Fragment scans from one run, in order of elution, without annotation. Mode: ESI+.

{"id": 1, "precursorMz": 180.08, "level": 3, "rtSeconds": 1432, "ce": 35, "peakList": {"161.833": 100,"135.164": 68}}

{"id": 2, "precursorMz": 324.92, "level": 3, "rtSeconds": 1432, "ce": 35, "peakList": {"271.270": 97,"246.404": 31,"235.345": 100,"162.783": 42}}

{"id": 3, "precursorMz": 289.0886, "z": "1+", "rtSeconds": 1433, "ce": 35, "peakList": {"280.071": 13,"271.010": 100,"189.048": 77,"171.164": 7}}

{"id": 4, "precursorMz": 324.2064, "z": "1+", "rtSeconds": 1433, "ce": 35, "peakList": {"268.152": 100}}

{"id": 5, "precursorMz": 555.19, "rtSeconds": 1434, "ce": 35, "peakList": {"546.563": 6,"537.499": 7,"536.610": 16,"519.216": 12,"493.216": 35,"488.379": 7,"457.167": 8,"455.226": 8,"451.300": 22,"422.902": 7,"393.373": 10,"392.317": 13,"301.255": 7,"289.099": 100}}

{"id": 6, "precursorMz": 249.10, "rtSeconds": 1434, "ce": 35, "peakList": {"231.024": 100,"204.952": 6,"202.764": 12,"191.234": 4,"172.869": 50,"149.065": 73,"130.907": 17,"117.091": 3}}

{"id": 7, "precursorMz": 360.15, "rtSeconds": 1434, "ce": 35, "peakList": {"343.049": 3,"342.263": 16,"341.414": 7,"325.019": 100,"324.377": 7,"288.780": 8,"271.308": 3,"136.071": 24}}

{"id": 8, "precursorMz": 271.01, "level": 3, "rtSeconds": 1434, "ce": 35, "peakList": {"254.215": 12,"253.078": 47,"247.557": 12,"242.993": 100,"235.166": 15,"225.059": 17,"222.893": 43,"193.301": 22,"190.138": 14,"184.751": 8,"179.201": 13,"171.257": 7,"167.263": 28,"141.114": 32}}

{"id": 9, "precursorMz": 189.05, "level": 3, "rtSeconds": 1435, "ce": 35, "peakList": {"185.427": 79,"81.434": 100}}

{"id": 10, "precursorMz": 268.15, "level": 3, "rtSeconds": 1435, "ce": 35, "peakList": {"252.168": 7,"212.120": 100}}

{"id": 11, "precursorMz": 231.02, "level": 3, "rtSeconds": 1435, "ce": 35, "peakList": {"203.216": 10,"185.143": 15,"175.044": 30,"171.053": 11,"130.873": 100,"102.876": 5}}

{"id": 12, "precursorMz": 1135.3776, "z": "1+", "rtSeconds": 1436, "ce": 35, "peakList": {"542.980": 84,"485.375": 100}}

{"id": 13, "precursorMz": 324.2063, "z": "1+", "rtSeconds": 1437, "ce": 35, "peakList": {"268.122": 100}}

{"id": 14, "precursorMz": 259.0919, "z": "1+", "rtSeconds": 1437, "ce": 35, "peakList": {"250.145": 19,"241.137": 13,"240.090": 6,"229.062": 16,"227.066": 8,"218.050": 6,"184.820": 12,"181.106": 11,"146.971": 17,"130.048": 6,"129.071": 4,"113.009": 100}}

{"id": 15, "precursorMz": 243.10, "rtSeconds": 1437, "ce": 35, "peakList": {"234.739": 25,"233.850": 69,"232.165": 5,"225.105": 100,"207.014": 25,"201.982": 36,"197.989": 40,"197.054": 17,"167.122": 19,"152.845": 28,"137.940": 11,"126.912": 75,"116.882": 33,"98.911": 13}}

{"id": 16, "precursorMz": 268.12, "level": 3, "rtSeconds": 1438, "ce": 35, "peakList": {"252.057": 6,"212.119": 100}}

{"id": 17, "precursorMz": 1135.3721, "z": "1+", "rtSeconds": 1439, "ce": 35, "peakList": {"1015.042": 44,"899.149": 51,"723.158": 56,"626.689": 100}}

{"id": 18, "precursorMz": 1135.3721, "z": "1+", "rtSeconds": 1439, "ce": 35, "peakList": {"1004.069": 100}}

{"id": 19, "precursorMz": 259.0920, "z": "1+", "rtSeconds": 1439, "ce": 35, "peakList": {"250.225": 5,"241.131": 17,"227.023": 10,"218.019": 6,"146.911": 20,"129.950": 4,"112.916": 100}}

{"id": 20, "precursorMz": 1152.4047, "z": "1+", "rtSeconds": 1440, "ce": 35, "peakList": {"956.629": 65,"441.442": 100}}

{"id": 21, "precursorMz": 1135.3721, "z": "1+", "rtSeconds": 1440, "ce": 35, "peakList": {"1115.928": 49,"591.879": 100,"500.183": 35,"449.749": 30}}

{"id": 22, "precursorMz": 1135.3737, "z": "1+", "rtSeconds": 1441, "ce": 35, "peakList": {"739.286": 100,"442.286": 32}}

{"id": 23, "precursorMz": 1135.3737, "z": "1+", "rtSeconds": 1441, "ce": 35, "peakList": {"1004.628": 100,"950.031": 43,"659.905": 74}}

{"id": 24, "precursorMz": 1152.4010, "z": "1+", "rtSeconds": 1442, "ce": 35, "peakList": {"900.904": 100}}

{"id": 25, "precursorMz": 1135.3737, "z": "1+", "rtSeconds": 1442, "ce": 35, "peakList": {"848.774": 49,"823.791": 34,"565.649": 100}}

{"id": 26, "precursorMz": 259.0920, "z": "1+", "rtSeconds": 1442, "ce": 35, "peakList": {"241.002": 13,"227.188": 13,"213.138": 4,"184.841": 4,"146.944": 18,"129.010": 8,"112.966": 100}}

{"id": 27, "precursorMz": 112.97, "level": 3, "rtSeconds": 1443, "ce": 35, "peakList": {"94.967": 100}}

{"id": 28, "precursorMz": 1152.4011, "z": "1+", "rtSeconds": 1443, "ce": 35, "peakList": {"1078.609": 39,"1033.668": 100,"977.562": 71}}

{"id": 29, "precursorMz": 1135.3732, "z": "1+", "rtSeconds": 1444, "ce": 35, "peakList": {"1027.404": 26,"548.700": 100}}

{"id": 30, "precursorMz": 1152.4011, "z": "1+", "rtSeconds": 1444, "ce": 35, "peakList": {"591.076": 100}}

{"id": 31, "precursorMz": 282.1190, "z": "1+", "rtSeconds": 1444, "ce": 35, "peakList": {"135.923": 100}}

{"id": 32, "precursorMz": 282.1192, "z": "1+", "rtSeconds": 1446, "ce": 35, "peakList": {"136.003": 100}}

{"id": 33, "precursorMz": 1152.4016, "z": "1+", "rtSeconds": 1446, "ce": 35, "peakList": {"534.410": 100}}

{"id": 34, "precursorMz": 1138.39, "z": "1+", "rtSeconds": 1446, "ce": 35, "peakList": {"372.646": 100,"371.946": 52}}

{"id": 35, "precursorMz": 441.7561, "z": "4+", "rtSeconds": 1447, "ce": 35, "peakList": {"550.023": 100,"544.283": 9,"507.002": 31,"433.205": 6,"430.561": 3,"426.006": 6,"412.772": 18}}

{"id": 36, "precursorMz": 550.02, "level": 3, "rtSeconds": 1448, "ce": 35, "peakList": {"540.748": 27,"538.155": 100,"534.650": 15,"532.610": 14,"519.491": 25,"512.479": 21,"506.958": 13,"506.008": 12,"502.672": 8,"493.221": 8,"491.928": 9,"474.396": 10,"468.485": 9,"437.418": 13}}

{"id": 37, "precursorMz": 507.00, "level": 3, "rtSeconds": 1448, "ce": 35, "peakList": {"497.822": 76,"495.211": 100,"492.112": 41,"491.337": 14,"489.508": 18,"486.186": 15,"479.263": 10,"474.561": 17,"469.613": 10,"464.405": 20,"450.625": 24,"445.138": 18,"443.966": 21,"431.995": 11}}

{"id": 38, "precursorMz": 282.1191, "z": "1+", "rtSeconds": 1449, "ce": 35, "peakList": {"135.940": 100}}

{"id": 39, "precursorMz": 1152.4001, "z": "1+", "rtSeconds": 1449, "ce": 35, "peakList": {"943.218": 95,"854.321": 100,"742.673": 19}}

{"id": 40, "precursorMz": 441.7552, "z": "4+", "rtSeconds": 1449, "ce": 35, "peakList": {"549.935": 100,"544.219": 10,"506.881": 36,"433.211": 5,"426.092": 6,"412.675": 17,"408.480": 4}}

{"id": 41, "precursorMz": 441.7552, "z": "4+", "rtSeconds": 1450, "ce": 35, "peakList": {"549.992": 100,"544.324": 13,"506.957": 37,"433.117": 8,"430.519": 4,"426.142": 6,"412.743": 16}}

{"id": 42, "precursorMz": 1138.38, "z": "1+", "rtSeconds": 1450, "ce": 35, "peakList": {"872.683": 100}}

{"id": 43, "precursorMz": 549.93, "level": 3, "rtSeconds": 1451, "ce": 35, "peakList": {"540.706": 92,"538.348": 100,"534.895": 27,"532.777": 28,"529.904": 33,"519.444": 18,"512.979": 14,"511.835": 25,"506.751": 32,"498.276": 21,"493.186": 22,"487.422": 30,"474.748": 14,"444.139": 13}}

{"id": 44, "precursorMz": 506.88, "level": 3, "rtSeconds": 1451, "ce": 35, "peakList": {"500.442": 25,"497.535": 47,"495.263": 100,"491.975": 46,"491.336": 10,"488.951": 9,"486.155": 8,"474.495": 13,"469.284": 15,"450.302": 24,"444.507": 16,"407.516": 14,"365.278": 12,"351.346": 9}}

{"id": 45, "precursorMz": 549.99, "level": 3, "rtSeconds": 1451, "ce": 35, "peakList": {"544.067": 18,"540.761": 74,"538.261": 100,"535.527": 12,"534.872": 19,"532.454": 28,"529.613": 11,"519.367": 37,"513.248": 14,"511.711": 26,"507.312": 30,"505.754": 16,"493.372": 36,"450.323": 12}}

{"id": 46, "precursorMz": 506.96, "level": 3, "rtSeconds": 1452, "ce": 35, "peakList": {"501.086": 13,"500.343": 18,"497.678": 100,"495.920": 8,"495.193": 94,"492.486": 13,"491.852": 14,"489.332": 8,"481.947": 10,"474.662": 9,"468.903": 8,"463.721": 15,"450.229": 16,"436.147": 9}}

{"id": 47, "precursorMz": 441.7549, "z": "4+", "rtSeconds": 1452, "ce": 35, "peakList": {"550.023": 100,"544.392": 8,"506.935": 33,"433.234": 7,"430.554": 5,"425.955": 4,"412.752": 15}}

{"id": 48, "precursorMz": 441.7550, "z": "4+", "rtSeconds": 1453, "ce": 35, "peakList": {"549.946": 100,"544.215": 7,"506.901": 32,"433.135": 5,"426.033": 6,"412.686": 20}}

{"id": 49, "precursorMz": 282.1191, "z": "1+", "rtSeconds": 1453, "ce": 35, "peakList": {"265.217": 9,"136.996": 92,"135.959": 100}}

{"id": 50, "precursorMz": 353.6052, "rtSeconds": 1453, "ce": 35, "peakList": {"344.648": 53,"342.838": 9,"341.006": 100,"337.489": 57,"335.118": 16,"330.306": 35,"321.511": 5,"308.244": 3,"298.787": 6,"247.006": 13,"239.212": 7,"229.051": 14,"117.970": 10}}

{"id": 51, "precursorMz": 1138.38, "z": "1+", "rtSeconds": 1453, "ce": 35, "peakList": {"774.527": 14,"678.495": 22,"634.241": 21,"528.794": 100}}

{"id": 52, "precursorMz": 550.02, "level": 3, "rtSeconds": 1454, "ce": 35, "peakList": {"540.679": 37,"538.251": 100,"535.000": 21,"532.637": 9,"519.447": 17,"513.117": 7,"512.142": 11,"507.147": 18,"500.842": 6,"497.997": 6,"493.241": 21,"487.440": 10,"456.628": 7,"437.479": 8}}

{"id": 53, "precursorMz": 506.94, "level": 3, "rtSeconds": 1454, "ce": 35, "peakList": {"500.548": 46,"498.285": 33,"497.606": 77,"495.250": 100,"492.834": 15,"491.862": 81,"474.933": 12,"470.517": 11,"469.813": 30,"468.718": 25,"450.060": 32,"382.406": 14,"365.392": 14,"253.310": 13}}

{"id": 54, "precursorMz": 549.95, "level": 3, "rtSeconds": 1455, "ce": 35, "peakList": {"540.699": 48,"538.814": 9,"538.147": 100,"535.742": 13,"524.431": 18,"519.502": 39,"512.899": 47,"511.934": 14,"507.347": 16,"495.819": 21,"471.433": 9,"468.825": 20,"398.443": 12,"365.691": 9}}

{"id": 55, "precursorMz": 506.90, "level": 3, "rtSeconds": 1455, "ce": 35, "peakList": {"500.670": 9,"498.059": 14,"497.452": 80,"495.862": 38,"495.194": 100,"492.060": 68,"489.300": 9,"486.011": 23,"474.605": 18,"469.921": 15,"469.070": 10,"450.366": 46,"415.090": 9,"226.107": 13}}

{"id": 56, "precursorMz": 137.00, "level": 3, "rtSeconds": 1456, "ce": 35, "peakList": {"136.876": 100}}

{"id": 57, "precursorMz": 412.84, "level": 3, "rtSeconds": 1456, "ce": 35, "peakList": {"405.689": 16,"404.129": 12,"401.279": 40,"397.067": 6,"394.143": 6,"384.466": 13,"382.467": 9,"381.407": 13,"380.463": 100,"373.372": 15,"348.440": 14,"338.266": 27,"251.389": 5,"240.895": 9}}

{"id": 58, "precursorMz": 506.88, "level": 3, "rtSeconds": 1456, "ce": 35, "peakList": {"500.487": 96,"497.723": 99,"495.842": 32,"495.003": 88,"492.069": 100,"489.467": 85,"486.686": 69,"482.941": 24,"464.558": 37,"463.548": 38,"450.057": 52,"407.386": 43,"365.497": 55,"254.357": 18}}

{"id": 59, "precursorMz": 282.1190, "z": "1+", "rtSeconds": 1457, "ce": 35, "peakList": {"137.042": 52,"135.948": 100}}

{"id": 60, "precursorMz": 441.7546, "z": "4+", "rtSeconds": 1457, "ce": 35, "peakList": {"549.938": 100,"544.182": 10,"506.884": 29,"433.115": 6,"425.919": 5,"412.678": 18,"408.462": 4}}

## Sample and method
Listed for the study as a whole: food metagenome, blank sample
Acquired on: LTQ-FT (Thermo Fisher Scientific)
Sample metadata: organism: food metagenome; food: Bread
Study: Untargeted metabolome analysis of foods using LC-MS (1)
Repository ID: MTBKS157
